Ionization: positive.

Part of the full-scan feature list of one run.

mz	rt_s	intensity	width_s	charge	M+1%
137.968	932	1.5e1	5	-	-
185.992	932	1.1e1	11	-	-
165.988	932	3.2e1	3	-	-
138.981	932	3.2e1	17	-	-
470.464	932	2.3e1	3	-	-
598.523	932	1.7e1	4	-	-
509.483	932	1.7e1	2	-	-
677.680	932	1.5e1	4	-	-
447.250	932	1.2e1	5	-	-
136.028	932	1.2e1	3	-	-
576.550	933	5.4e1	18	-	-
574.533	933	4.1e1	4	-	-
619.596	933	2.2e1	4	-	-
632.620	933	4.2e1	5	-	-
561.529	933	2.7e1	4	-	-
525.529	933	2.3e1	4	-	-
518.466	933	2.1e1	5	-	-
702.692	933	2.0e1	5	-	-
665.662	933	1.8e1	12	-	-
535.499	934	2.8e1	12	-	-
555.567	934	2.4e1	8	-	-
692.702	934	1.8e1	3	-	-
545.488	934	1.6e1	9	-	-
246.892	934	1.2e1	5	-	-
604.586	934	5.3e1	6	-	-
596.613	934	4.4e1	7	-	-
539.534	934	3.7e1	23	-	-
565.550	934	3.5e1	9	-	-
102.508	934	1.6e1	9	-	-
585.505	934	1.3e1	4	-	-
494.474	935	2.9e1	7	-	-
603.552	935	2.7e1	5	-	-
514.529	935	2.0e1	3	-	-
639.661	935	1.8e1	6	-	-
497.502	935	1.2e1	6	-	-
284.910	935	3.4e1	6	-	-
498.507	935	3.0e1	6	-	-
589.550	935	2.6e1	6	-	-
401.292	935	2.1e1	8	-	-
167.989	935	1.5e1	3	-	-
183.961	935	1.5e1	4	-	-
147.939	935	1.2e1	3	-	-
554.562	936	5.4e1	6	-	-
548.513	936	4.7e1	9	-	-
579.567	936	4.1e1	6	-	-
145.960	936	4.0e1	4	-	-
520.485	936	3.5e1	15	-	-
581.596	936	3.3e1	4	-	-
605.565	936	2.8e1	4	-	-
495.476	936	1.6e1	4	-	-
616.573	936	3.8e1	11	-	-
672.645	936	3.1e1	6	-	-
575.535	936	2.5e1	3	-	-
101.970	936	1.2e1	5	-	-
551.531	937	4.1e1	8	-	-
664.662	937	2.9e1	2	-	-
642.589	937	2.5e1	6	-	-
286.903	937	2.4e1	4	-	-
659.629	937	2.0e1	4	-	-
668.622	937	1.7e1	4	-	-
105.956	937	1.0e1	3	-	-
549.516	937	3.3e1	9	-	-
165.990	937	2.9e1	6	-	-
241.886	937	1.9e1	7	-	-
653.673	937	1.7e1	3	-	-
615.575	937	1.7e1	4	-	-
730.720	937	1.5e1	6	-	-
340.345	937	1.2e1	5	-	-
556.469	937	1.2e1	2	-	-
524.516	938	5.5e1	11	-	-
522.494	938	5.2e1	6	-	-
546.502	938	4.1e1	6	-	-
662.657	938	3.6e1	5	-	-
555.572	938	2.8e1	4	-	-
628.585	938	2.7e1	5	-	-
649.648	938	2.4e1	5	-	-
492.455	938	2.2e1	10	-	-
470.471	938	1.8e1	5	-	-
717.705	938	1.7e1	3	-	-
215.888	938	1.0e1	3	-	-
141.957	938	5.4e1	4	-	-
548.522	938	4.8e1	3	-	-
597.613	938	2.4e1	5	-	-
751.536	938	1.3e1	6	-	-
620.601	939	5.2e1	13	-	-
496.484	939	3.9e1	5	-	-
619.607	939	2.1e1	3	-	-
612.553	939	2.0e1	7	-	-
443.333	939	1.7e1	4	-	-
167.985	939	1.2e1	7	-	-
606.595	939	5.2e1	13	-	-
186.981	939	4.5e1	5	-	-
588.549	939	4.1e1	5	-	-
583.585	939	2.6e1	3	-	-
494.810	939	1.7e1	4	-	-
682.618	939	1.3e1	4	-	-
694.601	939	1.2e1	4	-	-
563.536	940	4.3e1	9	-	-
662.647	940	4.2e1	5	-	-
553.549	940	3.9e1	7	-	-
